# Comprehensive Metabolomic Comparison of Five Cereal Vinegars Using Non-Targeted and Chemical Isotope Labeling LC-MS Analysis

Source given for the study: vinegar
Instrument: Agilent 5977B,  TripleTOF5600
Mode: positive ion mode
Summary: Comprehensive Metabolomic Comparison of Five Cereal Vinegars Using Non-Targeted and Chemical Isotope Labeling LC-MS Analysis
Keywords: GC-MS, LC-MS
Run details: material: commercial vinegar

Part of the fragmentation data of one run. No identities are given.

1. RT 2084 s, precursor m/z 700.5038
119.089:18
120.088:11
455.359:5
665.552:13
683.476:100

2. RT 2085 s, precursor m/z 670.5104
95.090:5
269.238:3
283.264:100
523.459:8
653.468:13
653.501:5
670.516:25

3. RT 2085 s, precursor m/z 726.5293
119.085:39
135.083:4
413.334:9
453.366:5
467.352:5
481.376:3
547.396:6
681.465:100

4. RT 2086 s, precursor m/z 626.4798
177.111:3
283.263:100
609.444:12
626.478:12

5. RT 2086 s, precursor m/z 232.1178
70.068:10
77.041:7
146.077:20
174.009:5
214.111:57
214.139:42
232.120:100

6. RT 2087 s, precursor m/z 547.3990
165.023:6
193.004:54
193.021:64
305.134:89
305.152:50
529.499:100

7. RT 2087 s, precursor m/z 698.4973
119.086:42
129.056:3
133.063:3
413.312:7
425.338:8
453.354:5
547.401:10
547.414:3
551.509:4
607.540:6
681.456:100
681.484:39
681.515:18

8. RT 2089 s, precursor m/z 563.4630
111.039:6
153.050:15
153.064:4
191.100:20
209.118:97
237.108:100
293.181:44
507.393:24
563.459:59

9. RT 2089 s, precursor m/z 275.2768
70.066:5
71.070:2
88.078:9
95.001:4
106.090:3
131.079:4
201.048:18
202.047:47
257.260:13
257.275:4
275.275:100

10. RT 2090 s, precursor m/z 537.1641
147.066:19
148.068:10
207.030:11
221.083:11
222.085:14
265.024:15
266.025:15
281.049:82
282.053:100
326.967:29
327.964:15
341.005:9
415.023:20
416.024:19
416.046:32
504.101:33
504.125:14
520.121:11

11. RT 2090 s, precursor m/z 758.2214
147.058:6
207.020:7
207.035:5
221.082:12
221.092:6
266.991:20
281.043:35
281.059:27
324.989:5
326.969:17
341.017:46
355.063:18
415.037:22
429.095:32
475.003:8
503.088:22
503.106:29
758.223:100

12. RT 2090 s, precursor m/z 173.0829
55.029:7
60.999:8
69.046:11
70.055:42
71.063:42
72.990:11
76.023:91
90.899:3
90.907:9
103.033:65
128.063:4
129.035:36
131.928:4
158.061:52
173.087:100

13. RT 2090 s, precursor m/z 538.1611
73.047:17
147.070:11
148.059:15
149.058:12
267.019:16
281.054:32
282.041:23
282.061:30
283.047:88
283.264:100
328.964:49
341.021:11
343.013:11
417.022:28
417.041:15
505.112:28
521.118:14
521.137:16

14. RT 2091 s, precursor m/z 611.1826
73.049:12
147.064:15
221.087:32
222.082:25
267.000:31
267.989:20
268.009:8
281.054:30
282.050:24
355.071:63
356.067:100
385.961:9
400.981:15
401.986:20
401.998:9
490.066:11
578.103:8
611.176:90

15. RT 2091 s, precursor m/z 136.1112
51.026:9
57.939:5
59.932:5
65.041:57
66.046:10
68.983:39
77.041:23
78.030:5
91.055:12
92.025:4
92.052:5
93.057:17
106.067:4
107.073:5
108.004:5
109.011:100
120.082:40
121.093:15

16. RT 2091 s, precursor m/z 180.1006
78.047:6
133.067:22
134.063:29
145.064:15
152.061:100
162.078:32
164.036:8
164.069:72
180.099:33

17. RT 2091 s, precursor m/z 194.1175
58.067:12
77.039:16
79.053:11
80.050:2
87.044:3
89.036:2
91.057:3
107.048:80
108.042:4
135.043:100
151.099:6
166.084:3
191.071:5

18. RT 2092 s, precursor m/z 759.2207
73.052:7
147.067:13
207.023:7
266.997:10
281.042:6
281.057:14
282.052:25
282.072:8
326.952:3
326.973:3
340.989:3
341.017:16
342.035:6
356.087:8
430.080:12
476.008:7
504.105:8
759.222:100

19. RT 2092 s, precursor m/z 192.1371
56.050:4
72.054:13
78.046:14
91.057:40
105.073:16
119.048:6
120.074:26
135.008:18
149.031:45
162.041:100
162.124:7

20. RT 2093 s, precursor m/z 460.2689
69.041:3
91.057:11
107.087:13
119.087:100
133.063:9
133.073:4
135.081:31
147.072:8
281.143:6
415.204:49
415.224:21
460.264:40

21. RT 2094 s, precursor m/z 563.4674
163.113:10
181.046:11
191.108:10
209.117:82
237.113:100
237.124:14
293.173:32
507.396:13
507.415:13
563.470:29

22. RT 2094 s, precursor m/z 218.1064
70.067:8
81.033:2
84.084:24
98.094:3
128.106:13
136.077:3
152.105:7
156.098:7
158.086:3
182.112:7
200.127:100
200.199:3

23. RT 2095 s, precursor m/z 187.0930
59.933:58
60.940:38
70.070:3
100.956:100
116.949:59
117.953:9
128.964:20
142.062:14
156.066:10
159.073:5

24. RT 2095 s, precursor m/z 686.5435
147.063:15
221.084:36
268.015:12
341.015:55
342.022:18
343.020:100
355.068:14
356.072:14
357.052:10
357.074:10
416.051:11
429.088:35
431.075:56
431.090:36
476.986:32
523.451:12
523.472:25
669.549:19

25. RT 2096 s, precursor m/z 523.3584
523.341:55
523.364:100
523.440:9
523.485:9
523.597:4
523.609:11

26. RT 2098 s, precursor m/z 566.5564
255.227:2
283.262:8
284.287:13
309.282:20
338.345:9
566.557:100

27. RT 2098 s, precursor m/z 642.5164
89.062:3
117.091:15
642.513:100

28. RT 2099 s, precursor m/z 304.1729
58.068:18
65.040:9
91.055:100
212.235:56

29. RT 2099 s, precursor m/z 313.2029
55.058:55
69.072:21
80.952:67
91.054:95
154.076:93
179.179:100

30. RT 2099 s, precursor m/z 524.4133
73.030:11
89.059:100
479.378:87
524.415:91
